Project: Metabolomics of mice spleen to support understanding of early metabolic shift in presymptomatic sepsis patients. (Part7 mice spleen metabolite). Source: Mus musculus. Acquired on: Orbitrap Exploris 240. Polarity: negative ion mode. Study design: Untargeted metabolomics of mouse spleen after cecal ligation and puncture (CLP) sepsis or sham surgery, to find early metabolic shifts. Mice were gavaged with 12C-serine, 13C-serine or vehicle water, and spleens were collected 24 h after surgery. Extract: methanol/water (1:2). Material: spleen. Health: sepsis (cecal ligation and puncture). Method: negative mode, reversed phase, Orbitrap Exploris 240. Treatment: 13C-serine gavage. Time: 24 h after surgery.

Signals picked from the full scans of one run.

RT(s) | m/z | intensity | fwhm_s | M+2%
268 | 307.937 | 6.1e4 | 3 | -
268 | 231.099 | 4.0e5 | 3 | -
268 | 213.088 | 2.1e5 | 3 | -
268 | 116.072 | 7.5e4 | 3 | -
268 | 304.990 | 7.2e4 | 3 | -
268 | 386.113 | 7.1e4 | 3 | -
269 | 349.988 | 2.7e5 | 3 | -
269 | 217.083 | 1.7e5 | 3 | -
269 | 339.959 | 1.4e5 | 3 | -
269 | 173.093 | 1.4e5 | 3 | -
269 | 329.930 | 8.7e4 | 3 | -
270 | 364.003 | 5.2e5 | 3 | 5
270 | 353.974 | 3.4e5 | 3 | 36
270 | 343.946 | 1.8e5 | 3 | -
270 | 306.008 | 1.7e5 | 3 | -
270 | 316.036 | 1.6e5 | 3 | -
270 | 345.943 | 1.2e5 | 3 | -
270 | 308.977 | 9.8e4 | 3 | -
270 | 274.105 | 9.7e4 | 4 | -
270 | 317.998 | 9.4e4 | 3 | -
270 | 344.953 | 8.5e4 | 3 | -
270 | 319.006 | 8.5e4 | 3 | -
270 | 343.210 | 8.4e4 | 3 | -
270 | 136.910 | 1.7e5 | 7 | -
270 | 126.881 | 1.4e5 | 7 | -
270 | 180.900 | 1.2e5 | 7 | -
270 | 155.874 | 1.1e5 | 7 | -
270 | 170.871 | 1.1e5 | 7 | -
270 | 128.878 | 9.0e4 | 7 | -
270 | 408.086 | 7.5e4 | 3 | -
270 | 172.868 | 7.3e4 | 7 | -
271 | 346.056 | 5.2e5 | 3 | -
271 | 316.163 | 4.9e5 | 3 | -
271 | 332.147 | 2.1e5 | 3 | -
271 | 258.182 | 7.9e4 | 3 | -
272 | 354.178 | 3.2e5 | 3 | -
272 | 665.064 | 2.6e5 | 2 | 37
272 | 343.994 | 1.1e5 | 29 | -
272 | 633.127 | 8.2e4 | 2 | -
272 | 664.057 | 7.0e4 | 3 | -
272 | 247.094 | 2.0e5 | 3 | -
272 | 203.973 | 1.6e5 | 3 | -
272 | 376.003 | 1.0e5 | 3 | -
272 | 257.078 | 9.9e4 | 4 | -
272 | 365.974 | 7.8e4 | 3 | -
272 | 329.220 | 7.5e4 | 3 | -
272 | 136.863 | 7.4e4 | 7 | -
272 | 260.125 | 7.3e4 | 2 | -
272 | 202.965 | 6.7e4 | 3 | -
273 | 227.905 | 5.4e5 | 3 | -
273 | 160.842 | 3.2e5 | 7 | -
273 | 229.902 | 3.2e5 | 3 | -
273 | 162.839 | 3.2e5 | 7 | -
273 | 132.868 | 2.7e5 | 7 | -
273 | 239.931 | 2.5e5 | 3 | -
273 | 134.865 | 2.1e5 | 7 | -
273 | 219.009 | 1.8e5 | 3 | -
273 | 259.999 | 1.7e5 | 3 | -
273 | 193.944 | 1.6e5 | 3 | -
273 | 192.936 | 1.1e5 | 3 | -
273 | 157.872 | 8.8e4 | 7 | -
273 | 187.861 | 7.9e4 | 7 | -
273 | 183.848 | 7.7e4 | 7 | -
273 | 260.940 | 7.5e4 | 3 | -
273 | 339.838 | 6.5e4 | 7 | -
273 | 238.858 | 6.1e4 | 6 | -
273 | 423.247 | 6.1e4 | 3 | -
274 | 373.209 | 2.9e5 | 3 | -
274 | 215.868 | 1.7e5 | 5 | -
274 | 387.225 | 1.6e5 | 2 | -
274 | 125.873 | 1.6e5 | 4 | -
274 | 244.130 | 1.4e5 | 3 | -
274 | 456.221 | 1.4e5 | 3 | -
274 | 217.866 | 9.7e4 | 5 | -
274 | 127.870 | 9.0e4 | 5 | -
274 | 219.845 | 7.4e4 | 7 | -
274 | 225.897 | 4.3e5 | 5 | 29
274 | 135.902 | 3.6e5 | 5 | -
274 | 700.383 | 1.2e5 | 3 | -
274 | 137.899 | 1.1e5 | 5 | -
274 | 344.031 | 9.1e4 | 3 | -
275 | 296.956 | 3.6e5 | 3 | 13
275 | 108.020 | 3.3e5 | 3 | -
275 | 313.959 | 2.2e5 | 3 | -
275 | 286.141 | 2.1e5 | 5 | -
275 | 152.023 | 1.7e5 | 3 | -
275 | 414.284 | 1.5e5 | 5 | -
275 | 337.960 | 1.1e5 | 5 | -
275 | 286.928 | 9.9e4 | 3 | -
275 | 303.930 | 8.9e4 | 3 | -
275 | 250.951 | 8.8e4 | 3 | -
275 | 341.954 | 7.9e4 | 3 | -
275 | 276.899 | 7.3e4 | 3 | -
275 | 150.018 | 6.7e4 | 3 | -
276 | 163.941 | 9.1e4 | 10 | -
276 | 288.120 | 1.9e5 | 3 | -
276 | 362.051 | 1.5e5 | 3 | -
276 | 345.214 | 1.5e5 | 3 | -
276 | 611.316 | 9.5e4 | 3 | -
276 | 366.028 | 8.4e4 | 4 | -
277 | 308.125 | 5.2e5 | 3 | -
277 | 395.095 | 1.4e5 | 3 | -
277 | 356.000 | 1.3e5 | 4 | -
277 | 357.997 | 8.1e4 | 3 | -
278 | 342.987 | 4.7e5 | 3 | -
278 | 111.020 | 3.7e5 | 3 | -
278 | 359.031 | 3.4e5 | 3 | -
278 | 102.949 | 3.3e5 | 12 | -
278 | 540.044 | 3.1e5 | 3 | -
278 | 187.109 | 3.0e5 | 3 | -
278 | 302.045 | 2.7e5 | 3 | -
278 | 407.052 | 2.0e5 | 4 | -
278 | 383.990 | 2.0e5 | 3 | -
278 | 576.020 | 1.5e5 | 3 | -
278 | 488.918 | 1.3e5 | 3 | -
278 | 244.059 | 1.1e5 | 3 | -
278 | 153.030 | 1.0e5 | 3 | -
278 | 110.025 | 9.6e4 | 3 | -
278 | 331.037 | 9.6e4 | 3 | -
278 | 459.257 | 9.4e4 | 3 | -
278 | 333.094 | 8.4e4 | 3 | -
278 | 372.226 | 7.0e4 | 3 | -
278 | 377.956 | 5.5e5 | 4 | 32
278 | 336.060 | 4.9e5 | 3 | -
278 | 405.901 | 1.0e5 | 3 | -
278 | 403.904 | 9.6e4 | 3 | -
278 | 338.184 | 9.6e4 | 5 | -
278 | 332.959 | 7.3e4 | 3 | -
278 | 437.967 | 6.1e4 | 3 | -
279 | 103.040 | 5.4e5 | 3 | -
279 | 275.089 | 5.0e5 | 3 | -
279 | 347.109 | 3.9e5 | 3 | -
279 | 359.110 | 1.7e5 | 3 | -
279 | 129.019 | 8.0e4 | 4 | -
279 | 343.946 | 6.1e4 | 5 | -
279 | 589.322 | 1.2e5 | 3 | -
279 | 364.003 | 1.0e5 | 3 | -
279 | 115.040 | 8.4e4 | 4 | -
279 | 353.975 | 7.3e4 | 3 | -
280 | 489.184 | 8.0e4 | 5 | -
280 | 347.039 | 7.9e4 | 3 | -
280 | 319.108 | 7.8e4 | 3 | -
281 | 302.136 | 3.6e5 | 3 | -
281 | 344.031 | 3.5e5 | 3 | -
281 | 345.039 | 2.5e5 | 3 | -
281 | 201.124 | 2.1e5 | 3 | -
281 | 334.003 | 1.4e5 | 3 | -
281 | 130.087 | 1.3e5 | 3 | -
281 | 369.979 | 1.2e5 | 3 | -
281 | 436.093 | 9.4e4 | 3 | -
281 | 340.037 | 8.1e4 | 3 | -
281 | 371.976 | 6.6e4 | 3 | -
281 | 380.008 | 6.4e4 | 3 | -
281 | 372.139 | 3.4e5 | 3 | -
281 | 652.343 | 1.5e5 | 2 | -
281 | 162.023 | 1.2e5 | 3 | -
281 | 384.018 | 6.5e4 | 3 | -
282 | 403.068 | 3.1e5 | 3 | -
282 | 393.040 | 2.1e5 | 3 | 28
282 | 358.071 | 1.4e5 | 3 | -
282 | 383.011 | 1.2e5 | 3 | -
282 | 596.296 | 1.1e5 | 3 | -
282 | 286.888 | 8.0e4 | 3 | -
282 | 385.008 | 7.2e4 | 3 | -
283 | 419.990 | 3.4e5 | 3 | -
283 | 464.988 | 2.0e5 | 3 | -
283 | 315.168 | 1.9e5 | 3 | -
283 | 332.147 | 1.5e5 | 2 | -
283 | 444.930 | 1.2e5 | 2 | -
283 | 565.921 | 1.1e5 | 3 | -
283 | 454.959 | 1.0e5 | 3 | -
283 | 446.927 | 8.4e4 | 2 | -
283 | 263.071 | 3.5e5 | 3 | -
283 | 245.060 | 3.5e5 | 3 | -
283 | 404.205 | 2.2e5 | 3 | -
283 | 850.946 | 1.7e5 | 3 | -
283 | 816.436 | 1.2e5 | 3 | -
284 | 247.962 | 1.2e5 | 3 | -
284 | 237.934 | 9.2e4 | 3 | -
284 | 357.225 | 7.3e4 | 3 | -
285 | 161.045 | 4.4e5 | 4 | -
285 | 213.124 | 1.7e5 | 3 | -
285 | 128.878 | 1.2e5 | 12 | -
285 | 249.934 | 1.0e5 | 3 | -
285 | 304.151 | 9.4e4 | 3 | -
285 | 134.988 | 8.9e4 | 39 | -
285 | 408.202 | 5.4e5 | 3 | 28
285 | 201.088 | 4.7e5 | 3 | -
285 | 486.219 | 3.0e5 | 2 | -
285 | 437.089 | 2.9e5 | 3 | -
285 | 235.120 | 2.7e5 | 2 | -
285 | 435.221 | 2.4e5 | 3 | -
285 | 418.231 | 2.3e5 | 3 | -
285 | 372.225 | 2.3e5 | 3 | -
285 | 381.139 | 2.2e5 | 2 | -
285 | 303.123 | 2.1e5 | 2 | -
285 | 267.146 | 1.8e5 | 2 | -
285 | 340.199 | 1.7e5 | 3 | -
285 | 261.109 | 1.4e5 | 3 | -
285 | 348.008 | 1.3e5 | 3 | -
285 | 217.083 | 8.4e4 | 3 | -
285 | 337.980 | 8.1e4 | 3 | -
285 | 417.032 | 7.6e4 | 3 | -
285 | 179.936 | 7.0e4 | 23 | -
286 | 345.128 | 4.6e5 | 3 | -
286 | 314.058 | 3.2e5 | 3 | -
286 | 331.060 | 2.7e5 | 3 | -
286 | 603.338 | 2.2e5 | 2 | -
286 | 330.052 | 2.1e5 | 3 | -
286 | 392.092 | 1.8e5 | 3 | 20
286 | 316.151 | 1.7e5 | 3 | -
286 | 320.023 | 1.6e5 | 3 | -
286 | 333.060 | 1.4e5 | 3 | -
286 | 427.060 | 1.3e5 | 3 | 41
286 | 475.205 | 1.3e5 | 3 | -
286 | 257.131 | 1.2e5 | 2 | -
286 | 372.063 | 1.2e5 | 2 | -
286 | 347.104 | 1.2e5 | 3 | -
286 | 359.993 | 1.1e5 | 3 | -
286 | 232.132 | 8.8e4 | 2 | -
286 | 374.062 | 8.7e4 | 3 | -
286 | 354.005 | 8.6e4 | 2 | -
286 | 364.033 | 8.3e4 | 2 | -
286 | 379.006 | 8.0e4 | 3 | -
286 | 434.016 | 7.0e4 | 3 | -
286 | 85.947 | 6.7e4 | 3 | -
286 | 236.930 | 6.5e4 | 21 | -
286 | 444.046 | 6.4e4 | 3 | -
286 | 335.056 | 6.2e4 | 3 | -
286 | 143.119 | 6.1e4 | 3 | -
286 | 299.123 | 6.0e4 | 3 | -
287 | 321.031 | 2.8e5 | 3 | -
287 | 485.237 | 1.4e5 | 3 | -
287 | 346.056 | 1.3e5 | 4 | -
287 | 323.028 | 8.7e4 | 3 | -
287 | 360.154 | 6.5e4 | 3 | -
287 | 132.868 | 2.9e5 | 11 | -
287 | 155.874 | 1.5e5 | 15 | -
287 | 164.836 | 1.2e5 | 19 | -
287 | 187.861 | 1.1e5 | 18 | -
287 | 238.858 | 9.7e4 | 7 | -
287 | 157.872 | 9.3e4 | 15 | -
287 | 349.868 | 8.7e4 | 25 | -
287 | 136.863 | 8.5e4 | 11 | -
287 | 138.907 | 8.2e4 | 22 | -
288 | 301.131 | 4.4e5 | 3 | -
288 | 288.156 | 8.3e4 | 3 | -
288 | 199.072 | 7.3e4 | 3 | -
288 | 339.838 | 7.1e4 | 52 | -
289 | 251.053 | 2.5e5 | 3 | -
289 | 274.141 | 2.0e5 | 3 | -
289 | 318.167 | 1.8e5 | 3 | -
289 | 375.918 | 1.4e5 | 4 | -
289 | 420.974 | 9.7e4 | 3 | -
289 | 511.793 | 6.4e4 | 17 | -
289 | 373.173 | 6.3e4 | 4 | -
289 | 134.865 | 2.0e5 | 15 | -
289 | 346.162 | 1.8e5 | 3 | -
289 | 288.120 | 1.8e5 | 3 | -
289 | 831.422 | 1.5e5 | 2 | -
289 | 240.099 | 1.3e5 | 3 | -
289 | 339.941 | 1.1e5 | 4 | -
289 | 286.105 | 9.3e4 | 3 | -
289 | 317.099 | 9.1e4 | 2 | -
289 | 377.915 | 8.8e4 | 3 | -
289 | 345.178 | 8.1e4 | 2 | -
289 | 349.970 | 7.7e4 | 3 | -
289 | 587.244 | 7.6e4 | 3 | -
290 | 886.465 | 3.0e5 | 3 | -
291 | 215.869 | 4.0e5 | 4 | -
291 | 125.873 | 3.3e5 | 4 | -
291 | 227.894 | 2.6e5 | 17 | -
291 | 217.866 | 2.5e5 | 6 | -
291 | 244.130 | 2.4e5 | 4 | -
291 | 127.870 | 2.2e5 | 4 | -
291 | 137.899 | 2.2e5 | 17 | -
291 | 197.902 | 1.6e5 | 10 | -
291 | 219.845 | 1.3e5 | 13 | -
291 | 402.236 | 1.2e5 | 3 | -
291 | 205.840 | 1.1e5 | 3 | -
291 | 207.837 | 1.0e5 | 3 | -
291 | 373.209 | 9.2e4 | 3 | -
291 | 286.189 | 8.5e4 | 3 | -
291 | 221.843 | 8.0e4 | 10 | -
291 | 231.871 | 6.7e4 | 17 | -
291 | 189.858 | 6.2e4 | 18 | -
292 | 382.173 | 4.5e5 | 3 | -
292 | 628.270 | 1.1e5 | 3 | -
292 | 199.072 | 1.4e5 | 3 | -
292 | 357.251 | 1.0e5 | 2 | -
292 | 414.247 | 8.6e4 | 3 | -
292 | 408.026 | 7.2e4 | 3 | -
292 | 384.098 | 6.6e4 | 3 | -
293 | 730.365 | 4.5e5 | 3 | 11
293 | 418.144 | 3.3e5 | 2 | -
293 | 343.199 | 3.1e5 | 2 | -
293 | 258.146 | 2.3e5 | 3 | -
293 | 888.444 | 1.7e5 | 3 | -
293 | 515.146 | 1.6e5 | 3 | -
293 | 561.152 | 1.4e5 | 3 | -
293 | 403.068 | 9.3e4 | 3 | -
293 | 372.139 | 8.1e4 | 2 | -
294 | 393.040 | 1.8e5 | 3 | -
294 | 429.017 | 1.5e5 | 3 | -
294 | 438.211 | 1.3e5 | 3 | -
294 | 431.014 | 9.0e4 | 3 | -
294 | 667.354 | 7.7e4 | 3 | -
294 | 358.071 | 6.1e4 | 3 | -
294 | 601.248 | 3.2e5 | 3 | -
294 | 302.172 | 2.1e5 | 3 | -
294 | 229.874 | 1.9e5 | 14 | -
294 | 126.881 | 1.9e5 | 21 | -
294 | 180.900 | 1.8e5 | 21 | -
294 | 170.871 | 1.6e5 | 19 | -
294 | 329.183 | 1.5e5 | 3 | -
294 | 315.168 | 1.1e5 | 3 | -
294 | 172.868 | 1.0e5 | 15 | -
294 | 183.848 | 1.0e5 | 19 | -
294 | 257.914 | 8.6e4 | 14 | -
294 | 326.830 | 8.4e4 | 19 | -
294 | 185.845 | 6.8e4 | 19 | -
294 | 182.897 | 6.8e4 | 15 | -
295 | 637.343 | 5.0e5 | 3 | -
295 | 336.859 | 2.3e5 | 22 | -
295 | 239.903 | 1.8e5 | 23 | -
295 | 766.401 | 1.5e5 | 3 | -
295 | 613.278 | 1.1e5 | 3 | -
295 | 695.349 | 9.9e4 | 3 | -
295 | 307.856 | 9.9e4 | 25 | -
295 | 248.887 | 7.3e4 | 10 | -
295 | 123.902 | 6.9e4 | 7 | -
296 | 357.226 | 1.5e5 | 3 | -
296 | 800.441 | 1.4e5 | 3 | -
296 | 823.444 | 1.4e5 | 3 | -
296 | 773.455 | 1.3e5 | 3 | -
296 | 383.995 | 1.1e5 | 3 | -
296 | 371.990 | 5.3e5 | 3 | -
296 | 487.234 | 3.6e5 | 3 | -
296 | 361.961 | 3.1e5 | 3 | -
296 | 358.047 | 2.8e5 | 3 | -
296 | 315.204 | 2.4e5 | 3 | -
296 | 348.018 | 2.2e5 | 3 | -
296 | 290.063 | 1.6e5 | 3 | -
296 | 351.932 | 1.6e5 | 3 | -
296 | 359.055 | 1.4e5 | 3 | -
296 | 466.278 | 1.4e5 | 3 | -
296 | 363.957 | 1.1e5 | 3 | -
296 | 353.929 | 1.0e5 | 3 | -
296 | 331.162 | 9.8e4 | 2 | -
296 | 815.428 | 9.6e4 | 3 | -
296 | 568.139 | 8.9e4 | 3 | -
296 | 274.141 | 8.1e4 | 3 | -
296 | 350.015 | 7.9e4 | 3 | -
297 | 643.317 | 4.6e5 | 3 | -
297 | 694.315 | 3.7e5 | 3 | -
297 | 357.251 | 2.3e5 | 3 | -
297 | 301.152 | 1.5e5 | 3 | -
297 | 409.257 | 9.7e4 | 2 | -
297 | 455.262 | 9.6e4 | 2 | -
297 | 639.304 | 7.3e4 | 3 | -
297 | 69.593 | 6.9e4 | 3 | -
297 | 726.251 | 6.7e4 | 3 | -
297 | 810.376 | 6.1e4 | 3 | -
297 | 349.119 | 6.1e4 | 3 | -
298 | 396.026 | 3.1e5 | 3 | -
298 | 385.998 | 2.2e5 | 2 | -
298 | 516.268 | 1.6e5 | 3 | -
298 | 375.968 | 1.3e5 | 3 | -
298 | 351.029 | 8.2e4 | 3 | -
298 | 377.965 | 7.5e4 | 3 | -
298 | 420.225 | 4.3e5 | 3 | -
298 | 102.949 | 3.4e5 | 8 | -
298 | 136.910 | 2.2e5 | 22 | -
298 | 359.157 | 1.0e5 | 4 | -
298 | 387.189 | 9.2e4 | 3 | -
299 | 766.386 | 3.5e5 | 3 | -
299 | 695.422 | 3.0e5 | 3 | -
299 | 723.932 | 2.9e5 | 3 | -
299 | 718.424 | 1.2e5 | 3 | -
299 | 746.935 | 1.1e5 | 3 | -
299 | 358.173 | 9.8e4 | 3 | -
299 | 908.460 | 8.1e4 | 3 | -
299 | 480.223 | 6.7e4 | 3 | -
300 | 371.982 | 3.3e5 | 3 | 29
300 | 363.950 | 1.5e5 | 3 | -
300 | 366.215 | 8.2e4 | 3 | -
300 | 382.011 | 5.1e5 | 3 | -
300 | 258.146 | 4.7e5 | 3 | -
300 | 289.104 | 4.7e5 | 3 | -
300 | 337.013 | 3.2e5 | 3 | -
300 | 326.984 | 3.2e5 | 3 | -
300 | 528.111 | 3.0e5 | 2 | -
300 | 361.953 | 2.5e5 | 3 | -
300 | 351.081 | 1.8e5 | 3 | -
300 | 251.053 | 1.6e5 | 3 | -
300 | 372.139 | 1.1e5 | 3 | -
300 | 378.016 | 9.5e4 | 3 | -
300 | 415.231 | 9.5e4 | 3 | -
300 | 328.981 | 8.6e4 | 3 | -
300 | 353.057 | 7.4e4 | 3 | -
